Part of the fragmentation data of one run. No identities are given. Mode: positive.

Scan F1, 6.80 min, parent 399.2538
- +++ over 50%: 104.1083 121.1020 130.0299 147.1143 149.0372 157.0986 158.0395 167.0487 184.0759 195.0098 198.1432 201.1803 201.9884 226.2426 228.9779 230.9033 231.0726 240.0291 258.0491 282.2256 327.8241 377.2375

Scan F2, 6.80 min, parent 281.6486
- +++ over 50%: 112.9903 184.0730
- ++ 15 to 50%: 104.1072 124.9995 131.0010 136.9306 149.0273 154.9360 162.9462 192.9574 195.9697 210.9707 236.9798 246.9998
- + up to 15%: 102.9331 130.0276 139.0334 150.0228 158.0381 180.1734 208.0066 254.9987

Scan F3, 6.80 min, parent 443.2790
- +++ over 50%: 125.1319 131.0827 161.0915 161.1306 167.0462 170.0796 173.0984 173.1246 184.0812 206.0734 208.0982 210.9588 225.1693 227.1356 228.1505 251.1741 274.0146 285.2225 375.1608 385.2696 385.3087 441.2594

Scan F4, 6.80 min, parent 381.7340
- +++ over 50%: 104.1066 132.1124 141.0872 149.0372 166.0599 167.0462 184.0701 214.1009 226.9526 240.1008 242.1910 246.1529 247.0842 249.0245 253.1271 270.3158 281.7477 297.0630 297.7460 325.1522 327.2550 335.2089

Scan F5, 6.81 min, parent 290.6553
- +++ over 50%: 104.1068 184.0740 227.1988 228.9729
- ++ 15 to 50%: 91.0569 124.9959 130.0274 149.0370 159.0317 165.0251 180.9540 188.1452 192.9527 198.9666 205.0715 218.1615 224.1129 233.0915 240.0983 240.1415 240.9657 277.0667

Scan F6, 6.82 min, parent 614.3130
- +++ over 50%: 487.2767 546.3484
- ++ 15 to 50%: 104.1062 488.2792 547.3561 548.3589 557.3174 558.3173
- + up to 15%: 155.0960 181.0771 185.0750 301.1463 305.1328 341.2956 365.2047 419.6855 433.3271 439.3210 493.3948 555.3015 573.2782 611.4125

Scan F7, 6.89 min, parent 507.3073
- +++ over 50%: 104.1077 184.0738
- ++ 15 to 50%: 445.2688 467.3221 469.3332
- + up to 15%: 116.0766 124.9963 146.9842 150.0723 150.1303 156.9783 168.0784 171.9667 206.9832 268.2606 295.0225 340.1610 369.0840 390.1135 398.1696 409.2700 425.3607

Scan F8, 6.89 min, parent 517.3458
- +++ over 50%: 104.1058 353.3087 473.2605 479.3042
- ++ 15 to 50%: 111.0401 132.1008 164.0224 177.1517 184.0749 221.0169 241.9745 331.1552 334.2516 338.1891 354.3045 383.1441 395.2957 405.1776 429.0381 454.2555 463.2452 515.3273

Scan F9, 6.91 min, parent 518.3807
- +++ over 50%: 104.1067
- ++ 15 to 50%: 132.1023 479.3156
- + up to 15%: 105.1109 109.1010 128.9857 146.9803 184.0724 190.0528 209.0839 213.0594 217.0343 217.1253 313.3115 319.2256 341.2954 393.2965 426.7852 457.2625 473.3207 475.2808 510.3957

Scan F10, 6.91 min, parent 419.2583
- +++ over 50%: 136.9288 184.0696
- ++ 15 to 50%: 104.1074 109.1023 119.0846 121.1019 125.0583 142.0653 151.1191 155.0911 162.1008 172.0289 185.1275 190.0090 250.1655 263.1539 293.1367 322.2230 335.1648 347.1849 347.2442 371.2100

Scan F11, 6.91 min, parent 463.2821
- +++ over 50%: 113.0622 127.1120 159.0920 175.1071 183.0725 185.0868 199.0237 207.0972 210.1442 231.0512 235.1379 264.0101 276.7224 282.0682 288.0221 309.0355 323.2706 363.3020 431.0347 432.2586 447.2936 451.3831

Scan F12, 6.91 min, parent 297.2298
- +++ over 50%: 104.1078 112.9907 118.9206 154.9424 162.9436 180.9559 228.9795
- ++ 15 to 50%: 109.1026 113.0590 123.1186 124.9996 131.0029 139.0308 155.0688 166.0674 183.1385 184.0728 184.1414 192.9574 205.1514 210.9662 226.0093

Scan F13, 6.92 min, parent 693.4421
- +++ over 50%: 184.0736
- ++ 15 to 50%: 185.0796 208.0004 473.3023 510.3915 532.3712
- + up to 15%: 104.1065 105.1109 159.1372 194.1295 229.0771 233.0825 234.1563 373.7086 393.2557 473.3823 537.3731 566.3050 630.4091 649.2325 671.4320 678.4235

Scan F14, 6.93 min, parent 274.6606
- +++ over 50%: 104.1064 112.9891 184.0707
- ++ 15 to 50%: 116.0440 124.9958 136.9287 154.9431 162.9450 167.0431 180.9574 191.9503 192.9548 198.9634 208.0086 210.9642 216.9770 226.0152 228.9770 236.9824 240.0297 254.9933 258.0375

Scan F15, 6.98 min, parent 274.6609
- +++ over 50%: 136.9288 154.9411 210.9669
- ++ 15 to 50%: 104.1067 109.1087 112.9915 114.9942 128.0114 135.0891 138.9280 162.9478 172.9491 180.9547 184.0702 192.9591 212.9640 215.1391 221.1382 228.9777 235.1842 254.9831 258.0462

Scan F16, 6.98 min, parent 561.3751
- +++ over 50%: 177.0894 236.9577 244.0656 262.2480 267.1143 288.9218 291.1656 302.1443 302.1893 352.8637 356.3177 358.1659 382.8714 391.2306 461.2811 464.3552 473.2664 499.2905 501.2988 510.4006 518.2720 522.2767

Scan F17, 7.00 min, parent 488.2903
- +++ over 50%: 176.9921 445.2679
- ++ 15 to 50%: 120.9666 195.0010 446.2718
- + up to 15%: 145.9964 211.0987 230.9337 267.2834 294.3138 296.1788 318.2383 319.2047 329.6573 365.2934 367.2203 371.6921 417.2411 425.1553 427.2599 445.2184 474.2971

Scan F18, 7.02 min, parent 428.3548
- +++ over 50%: 97.1080 107.0821 109.1003 113.1301 119.0891 121.1022 123.1182 145.1041 184.0751 211.1468 269.0301 280.1565 285.1049 369.2978 370.2889
- ++ 15 to 50%: 159.1123 188.0473 198.1349 212.1485 217.1607 259.1277 281.2202

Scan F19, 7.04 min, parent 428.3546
- +++ over 50%: 119.0846 122.1005 123.0391 131.0849 133.0977 144.1004 147.1191 151.0752 154.0816 154.9450 161.0990 173.0957 213.1293 213.1641 227.1894 239.1867 240.0955 241.1791 254.0651 341.2919
- ++ 15 to 50%: 255.1543 314.1506

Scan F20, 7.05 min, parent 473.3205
- +++ over 50%: 109.1023 121.0669 123.0811 145.0912 157.0977 185.0761 212.0701 228.1203 231.1391 234.1361 299.2346 313.2130 315.1673 321.2272 381.2136 427.2131 437.2341 453.3109 456.3269 471.2329
- ++ 15 to 50%: 208.0607 411.4422

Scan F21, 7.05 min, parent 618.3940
- +++ over 50%: 184.0726 351.2090 461.2633 616.4498
- ++ 15 to 50%: 147.1215 154.0890 179.1117 202.1298 262.9172 320.1046 331.0423 331.7017 434.1808 442.2798 456.3929 466.7420 482.3182 505.4256 523.3215 532.3564 566.4662 602.4360

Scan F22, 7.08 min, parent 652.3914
- +++ over 50%: 184.0725
- ++ 15 to 50%: 469.3466
- + up to 15%: 74.0654 132.1053 146.9814 150.9503 173.0248 252.8925 264.1199 324.8934 434.7487 455.2643 470.3787 471.3664 472.3820 490.0938 511.2539 537.2831 565.3391 586.3996 597.3633 652.3950

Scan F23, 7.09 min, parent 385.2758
- +++ over 50%: 119.0846 159.1247 163.9762 184.0700 192.0141 195.0235 205.0517 208.8826 210.0693 216.0709 217.0256 222.9408 282.0048 295.2305
- ++ 15 to 50%: 111.0462 121.1018 137.0598 171.0047 196.1201 232.9732 235.1441 309.1441

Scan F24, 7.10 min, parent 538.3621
- +++ over 50%: 104.1064 184.0736
- ++ 15 to 50%: 437.2650 438.2627
- + up to 15%: 124.1187 168.0662 184.1000 195.1041 217.1195 258.1151 262.1025 270.2815 336.1640 341.7111 350.3293 355.3160 407.7326 449.3181 470.3606 485.2115 492.3678 520.3738

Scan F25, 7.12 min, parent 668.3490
- +++ over 50%: 483.3669
- ++ 15 to 50%: 484.3700
- + up to 15%: 125.0634 143.0697 184.0717 199.0947 217.1077 230.1008 267.2653 279.0585 341.3070 354.2960 421.2694 485.3719 486.3641 552.3842 666.4176

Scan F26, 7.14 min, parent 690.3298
- +++ over 50%: 207.9972 505.3490 603.3239
- ++ 15 to 50%: 184.0720 483.3638 506.3541 523.3540 604.3247 629.3421 688.4141
- + up to 15%: 150.0299 198.0561 209.0016 330.6801 349.1641 437.2504 484.3687 501.2104 549.3835 590.4307 605.3293 630.3480

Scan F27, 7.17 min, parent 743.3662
- +++ over 50%: 483.3675
- ++ 15 to 50%: 484.3711 485.3639
- + up to 15%: 109.0255 143.0716 151.0729 184.0727 199.0929 208.0020 279.0609 289.1382 299.8929 333.1099 341.3035 346.2590 413.1723 459.1267 558.2174 561.3911 685.3522 725.4053 740.4710

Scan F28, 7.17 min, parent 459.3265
- +++ over 50%: 399.2900
- ++ 15 to 50%: 107.0871 135.0451 135.0821 135.1191 137.1252 149.1350 157.1029 184.0732 187.1479 207.1376 229.1557 231.0879 277.1567 284.1850 287.0877 297.2080 320.1014 381.2728 399.3457 400.2934 401.2945

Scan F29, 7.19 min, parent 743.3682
- +++ over 50%: 483.3668
- ++ 15 to 50%: 125.0609 144.0721 286.0234 301.1387 402.2626 465.2437 484.3691 500.3168 555.3854 559.3675 668.4203 685.3526 725.3645
- + up to 15%: 143.0658 159.0448 197.0813 265.1276 411.2010 537.1716 644.3904 662.3882

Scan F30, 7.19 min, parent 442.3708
- +++ over 50%: 107.0880 107.9643 132.1011 165.0282 184.0731 239.1472 265.1989 287.1251 295.0397 383.3102 426.3055
- ++ 15 to 50%: 128.1173 173.0960 198.9680 238.9287 251.1873 254.2084 267.0917 276.0647 289.9343 323.1999 325.2533

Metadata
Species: Acropora yongei
MS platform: maXis
Study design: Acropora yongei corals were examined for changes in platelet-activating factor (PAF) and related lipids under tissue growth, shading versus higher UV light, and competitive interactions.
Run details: material: coral tissue extract; method: C18 UPLC, positive ESI, maXis Q-TOF; extract: 70% methanol
Project: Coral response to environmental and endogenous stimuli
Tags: coral, bleaching, growth, ontogeny
